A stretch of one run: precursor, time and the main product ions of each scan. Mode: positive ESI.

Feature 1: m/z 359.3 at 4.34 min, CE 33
312.4=98
313.3=999
314.3=63
316.5=63
317.3=235

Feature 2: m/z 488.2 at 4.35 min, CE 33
149.0=422
167.0=47
223.0=999
434.8=55
470.5=53

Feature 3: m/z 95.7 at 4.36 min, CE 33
94.9=349
95.9=999

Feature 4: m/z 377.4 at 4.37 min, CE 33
229.2=115
273.2=429
274.3=62
289.3=120
291.2=107
333.2=999
334.4=121
359.2=167

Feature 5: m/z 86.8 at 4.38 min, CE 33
68.9=9
86.9=999

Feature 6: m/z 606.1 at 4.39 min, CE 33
213.1=52
269.3=142
284.3=103
287.2=422
303.1=113
305.2=999
340.2=92
553.4=59
569.4=42
571.0=56
586.4=268
587.5=147
588.3=111

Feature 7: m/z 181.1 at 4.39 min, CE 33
132.1=82
133.1=669
134.0=999
135.1=293
149.0=59
161.9=54
162.9=447

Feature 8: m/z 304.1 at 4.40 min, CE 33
199.0=237
269.3=44
285.1=129
286.3=296
287.0=999

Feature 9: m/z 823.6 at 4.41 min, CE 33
271.2=43
347.2=62
611.3=46
629.3=936
643.5=57
660.6=105
661.3=999
773.4=49
790.6=100
791.4=768
805.4=163

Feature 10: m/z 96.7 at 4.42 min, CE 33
95.8=999
97.0=610

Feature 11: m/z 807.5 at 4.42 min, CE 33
522.4=61
613.4=375
645.5=999
684.4=197
775.5=499

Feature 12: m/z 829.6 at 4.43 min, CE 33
797.5=999
798.5=399

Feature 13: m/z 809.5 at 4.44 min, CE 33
613.5=302
614.5=260
615.4=57
645.4=359
646.4=451
647.5=79
684.5=86
685.5=87
775.4=928
776.5=999
777.5=225

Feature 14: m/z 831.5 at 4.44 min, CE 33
797.6=915
798.5=999
799.5=268

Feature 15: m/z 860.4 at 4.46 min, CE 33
576.4=75
666.5=139
667.5=89
696.3=90
697.6=392
698.3=948
699.4=198
704.6=65
705.4=149
706.5=753
707.5=93
720.4=42
736.3=131
737.3=208
738.4=999
739.4=81
826.3=66
827.5=171
828.3=662
829.4=103

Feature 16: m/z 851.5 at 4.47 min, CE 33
669.4=51
775.6=47
819.5=999
820.5=291
831.5=140

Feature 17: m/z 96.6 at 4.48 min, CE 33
95.9=999
96.9=486

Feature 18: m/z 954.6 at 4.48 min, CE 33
627.5=78
639.6=104
669.5=108
760.5=81
791.8=119
792.5=999
793.5=45
831.6=99
922.5=70

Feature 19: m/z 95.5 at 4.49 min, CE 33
94.9=392
95.9=999

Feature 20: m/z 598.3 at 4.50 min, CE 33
211.1=69
229.1=345
241.2=70
247.0=181
258.9=220
265.1=999
277.1=42
294.5=124
295.1=455
312.8=42
391.1=65
426.9=239
561.5=49

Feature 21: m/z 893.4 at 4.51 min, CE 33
613.5=333
645.4=81
738.5=43
770.4=117
861.4=999

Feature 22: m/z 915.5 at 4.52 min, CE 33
797.5=40
829.7=55
839.6=175
840.6=42
871.6=88
883.5=999
884.6=170

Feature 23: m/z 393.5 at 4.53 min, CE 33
149.0=125
150.0=70
181.0=472
182.1=44
217.1=96
219.0=435
220.2=64
263.3=999
264.3=134
280.2=41
331.4=53
357.3=177
374.5=57
375.4=938
376.4=161

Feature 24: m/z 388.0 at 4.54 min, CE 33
353.1=999
369.3=50
371.5=49

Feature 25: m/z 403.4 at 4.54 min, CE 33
190.1=191
208.1=55
216.1=89
234.1=679
235.2=83
313.3=177
356.5=92
357.4=559
358.3=149
359.3=279
384.2=108
385.3=999
386.3=202

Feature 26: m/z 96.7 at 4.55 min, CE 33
95.9=999
97.1=599

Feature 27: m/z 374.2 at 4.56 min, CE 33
235.1=150
253.0=74
339.1=70
357.1=999

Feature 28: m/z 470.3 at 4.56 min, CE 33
453.3=999

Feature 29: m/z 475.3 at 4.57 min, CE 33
170.9=55
255.1=47
263.4=46
277.4=135
295.2=67
305.5=40
309.5=61
313.1=72
322.2=65
331.4=92
347.2=264
347.9=57
353.4=71
377.5=76
387.0=76
389.3=45
391.2=63
405.5=226
406.3=61
408.6=58
417.4=130
428.0=46
429.3=50
431.3=408
438.2=207
449.7=49
456.2=460
457.4=999
458.5=141

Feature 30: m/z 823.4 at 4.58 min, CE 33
271.3=54
347.2=65
611.5=41
629.3=976
643.6=77
661.2=999
773.5=40
791.4=785
805.4=81

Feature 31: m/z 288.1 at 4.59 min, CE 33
252.5=303
253.2=999
269.2=195
270.2=207
271.2=43

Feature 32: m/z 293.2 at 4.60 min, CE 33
217.2=74
219.1=999
220.2=111
275.2=69

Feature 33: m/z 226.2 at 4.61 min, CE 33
209.1=999

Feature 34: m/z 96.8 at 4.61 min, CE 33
68.9=16
97.0=999

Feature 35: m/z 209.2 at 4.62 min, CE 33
133.1=353
134.1=999
135.0=433
136.1=57

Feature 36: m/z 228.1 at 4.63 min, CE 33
210.1=999
211.2=56

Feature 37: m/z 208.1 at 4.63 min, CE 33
132.0=78
133.0=983
134.0=999
135.1=198

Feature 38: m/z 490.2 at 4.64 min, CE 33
473.3=999

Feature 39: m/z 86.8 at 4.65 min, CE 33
69.0=8
86.9=999

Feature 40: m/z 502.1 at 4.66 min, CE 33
173.2=47
185.2=49
191.2=49
199.1=58
203.3=84
213.3=72
227.2=48
229.2=45
259.3=139
269.3=950
287.1=999
305.3=67
413.4=66
431.3=211
449.4=545
484.2=255

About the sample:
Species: Nicotiana tabacum
Sample: strain: White Burley; material: leaf; method: LC-MS positive ion mode, Thermo LTQ
Dataset: M-CMV infected Nicotiana tabacum
